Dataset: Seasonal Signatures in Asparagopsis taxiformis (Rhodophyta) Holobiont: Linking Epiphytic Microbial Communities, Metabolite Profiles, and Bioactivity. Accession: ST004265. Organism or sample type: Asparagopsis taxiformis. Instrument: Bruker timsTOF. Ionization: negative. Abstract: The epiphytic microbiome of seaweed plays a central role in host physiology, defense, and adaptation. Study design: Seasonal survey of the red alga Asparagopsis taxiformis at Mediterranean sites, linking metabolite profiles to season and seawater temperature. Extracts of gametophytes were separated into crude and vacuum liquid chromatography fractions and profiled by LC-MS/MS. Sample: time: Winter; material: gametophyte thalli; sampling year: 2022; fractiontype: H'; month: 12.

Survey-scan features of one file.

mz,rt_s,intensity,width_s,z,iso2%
561.4519,612,8.2e3,13,1,-
643.4615,612,7.8e3,11,1,-
575.4718,612,5.8e3,8,-,-
375.2940,614,1.0e5,81,1,-
335.2965,614,2.0e4,9,1,-
421.8326,614,1.3e4,8,2,-
441.2633,614,5.0e3,41,1,-
311.2962,616,5.8e4,9,-,-
515.4148,616,1.2e4,8,-,-
989.3690,616,4.4e3,13,1,-
389.3097,618,2.3e5,66,1,6
670.5097,618,1.9e4,9,1,-
696.5269,618,5.3e3,9,1,-
395.3897,620,8.6e3,28,1,-
631.4620,620,7.0e3,13,1,-
214.8353,620,5.0e3,107,-,-
407.3537,620,4.6e3,8,-,-
434.8403,622,1.3e4,8,2,-
377.2955,622,6.7e3,77,-,-
686.3092,624,7.8e4,17,-,-
700.3249,624,4.4e4,15,1,-
655.4223,624,2.6e4,11,1,14
821.5451,624,1.8e4,8,1,15
216.8332,624,1.1e4,70,-,-
657.4774,626,4.4e4,8,1,13
297.2805,626,4.3e4,9,1,-
323.2961,626,3.4e4,13,1,-
621.4377,626,1.2e4,8,1,-
607.4223,626,9.9e3,8,1,-
873.5774,626,5.0e3,9,-,-
519.3912,627,4.3e5,111,1,12
829.5108,627,1.5e5,9,1,15
815.4955,627,8.1e4,9,1,16
449.2949,627,6.6e4,116,-,-
805.4664,627,2.6e4,9,1,42
683.4932,627,2.1e4,9,1,-
779.4957,627,1.4e4,13,-,-
769.4894,627,1.3e4,9,1,-
831.6755,627,9.4e3,91,1,33
663.4884,627,9.0e3,94,1,-
812.4011,627,5.1e3,21,1,-
887.4252,627,4.5e3,8,-,-
579.3582,629,3.1e4,111,1,19
753.4797,629,5.3e3,6,-,-
699.4231,631,1.0e4,9,-,-
696.5418,631,7.6e3,8,-,-
636.5213,631,7.3e3,9,1,-
682.5265,631,5.5e3,8,-,-
329.2888,633,9.6e4,45,1,7
645.4775,633,6.5e4,8,1,13
671.4931,633,6.2e4,11,1,16
668.3185,633,1.2e4,11,1,-
682.3340,633,7.1e3,13,1,-
422.8403,633,6.3e3,8,2,-
450.2967,635,2.3e4,116,-,-
851.5522,635,8.9e3,13,1,17
780.4986,635,7.1e3,13,-,-
837.5373,635,6.0e3,23,1,26
855.5264,639,5.2e4,8,1,18
841.5106,639,3.3e4,9,1,18
831.4838,639,1.2e4,11,1,48
218.8313,639,6.5e3,100,-,-
607.4581,639,5.6e3,19,1,-
723.4548,639,4.9e3,111,-,-
642.5114,639,4.8e3,17,1,-
795.5060,639,4.7e3,8,-,-
805.5087,639,4.5e3,15,-,-
687.5790,641,2.4e5,88,1,22
659.4929,641,4.6e4,9,1,12
112.9857,641,2.5e4,70,-,-
435.8483,641,2.0e4,11,2,-
326.2706,641,9.4e3,11,1,-
787.6725,641,9.2e3,72,-,-
621.4763,641,5.5e3,26,1,-
991.3842,641,5.4e3,17,1,40
759.5610,643,2.2e4,8,1,-
547.4226,643,9.4e3,105,1,19
695.4277,643,4.6e3,8,-,-
636.5213,644,6.7e3,9,-,-
595.3775,644,6.1e3,68,-,-
747.5192,644,4.6e3,8,-,-
509.3624,646,1.0e5,72,1,-
587.3400,646,1.9e4,71,-,-
773.5365,646,1.5e4,11,1,12
162.9828,646,1.1e4,8,-,-
655.3063,646,1.0e4,19,-,-
878.5550,646,9.1e3,8,-,-
713.4391,648,5.0e4,9,1,14
802.5259,648,6.0e3,9,-,-
821.6466,648,4.7e3,42,1,59
718.3153,650,7.8e5,15,1,6
312.2915,650,1.9e5,15,1,3
677.5502,650,8.3e4,45,1,50
336.3278,650,7.9e4,8,1,-
694.2711,650,7.8e4,13,1,33
423.0278,650,3.8e4,15,1,-
611.4090,650,3.3e4,8,1,34
396.3490,650,2.0e4,8,-,-
653.4593,650,1.3e4,64,1,53
598.2756,650,1.0e4,13,1,-
643.5761,650,8.6e3,61,1,-
575.4323,650,7.6e3,8,-,-
307.1960,650,6.1e3,76,-,-
705.5866,650,5.8e3,50,1,28
704.2998,652,3.7e5,17,1,5
635.4535,652,1.2e5,8,1,10
621.4379,652,9.2e4,8,1,16
511.3602,652,4.7e4,71,1,10
1175.7767,652,1.9e4,17,1,34
773.5761,652,1.8e4,9,1,18
791.5410,652,9.6e3,39,-,-
409.0122,652,8.6e3,17,-,-
552.3652,652,8.5e3,63,1,-
681.4130,652,8.0e3,9,1,20
611.3302,652,7.5e3,64,1,-
239.0780,654,3.7e4,88,1,13
654.3031,654,3.6e4,9,-,-
484.3060,654,2.2e4,9,1,-
685.5079,654,1.2e4,9,1,-
589.3381,654,9.6e3,74,-,-
588.3423,654,8.1e3,76,-,-
527.4476,654,5.2e3,82,-,-
597.3689,654,5.1e3,78,1,-
473.3856,656,3.4e5,70,1,11
533.4068,656,2.5e5,58,1,14
701.5945,656,2.2e5,54,1,21
881.5423,656,8.3e4,9,1,18
533.3526,656,5.5e4,59,1,18
867.5265,656,5.3e4,9,1,17
831.5262,656,4.9e4,11,1,25
641.5738,656,4.5e4,59,1,-
817.5107,656,3.2e4,13,1,13
785.6700,656,3.1e4,80,1,-
593.3745,656,2.8e4,57,1,-
857.4971,656,2.0e4,8,1,41
365.1647,656,1.6e4,90,1,16
857.5626,656,1.2e4,8,1,-
807.4815,656,1.1e4,15,1,43
843.5469,656,8.7e3,8,1,-
677.4499,656,8.5e3,57,1,31
462.3586,656,6.6e3,8,-,-
821.5246,656,6.3e3,8,1,-
787.5574,656,4.8e3,28,1,-
815.5892,658,3.9e4,22,1,15
551.3633,658,2.0e4,63,-,-
380.7146,658,1.3e4,45,-,-
417.3409,658,8.1e3,67,1,-
172.8432,658,7.5e3,71,-,-
549.3839,658,5.8e3,111,-,-
737.4695,658,4.4e3,54,1,-
801.5735,660,2.6e4,24,1,16
662.3277,660,1.2e4,9,1,-
729.6260,660,8.3e3,57,1,27
668.3186,660,7.8e3,9,1,-
792.5483,660,5.1e3,32,-,-
682.3340,660,5.0e3,11,-,-
915.5990,661,1.3e5,7,1,20
617.4830,661,1.1e5,87,1,23
961.6038,661,2.6e4,7,1,23
951.5751,661,1.9e4,7,1,48
648.3122,661,1.1e4,9,1,-
913.5816,661,7.7e3,7,-,-
755.4957,661,7.7e3,7,-,-
100.9263,661,6.4e3,39,-,-
741.4789,661,4.5e3,7,-,-
793.5456,661,4.5e3,27,1,-
311.2961,663,1.2e5,9,-,-
161.1006,663,9.2e3,47,-,-
158.9393,663,7.9e3,42,-,-
689.5048,663,4.7e3,9,-,-
116.9286,665,8.5e5,41,-,-
117.9288,665,1.0e5,43,-,-
761.5764,665,2.7e4,9,1,24
673.5086,665,1.7e4,9,1,-
130.9443,665,1.2e4,42,-,-
337.3119,667,6.7e4,8,1,-
114.9342,667,4.4e4,41,-,-
100.9337,667,2.7e4,74,-,-
118.9270,667,2.5e4,44,-,-
781.5107,667,1.9e4,8,1,-
715.6101,667,1.5e4,83,1,-
767.4945,667,1.5e4,8,1,19
436.8561,667,7.0e3,7,2,-
757.4667,667,5.1e3,8,-,-
623.4534,669,1.6e4,9,1,-
115.9209,669,5.7e3,51,-,-
434.3094,670,2.0e4,8,1,-
575.4325,670,5.1e3,11,1,-
691.5803,670,4.4e3,89,-,-
364.3228,672,6.0e3,6,-,-
529.4632,673,4.3e4,27,1,9
460.3439,676,1.3e4,7,1,-
857.5424,676,4.6e3,9,1,-
282.2809,677,4.2e4,9,1,-
672.2737,677,8.7e3,9,1,-
216.8542,677,8.3e3,28,-,-
686.3090,679,2.1e5,10,1,6
700.3248,679,1.1e5,10,1,6
676.2798,679,1.1e4,9,1,34
711.5605,679,1.0e4,8,1,16
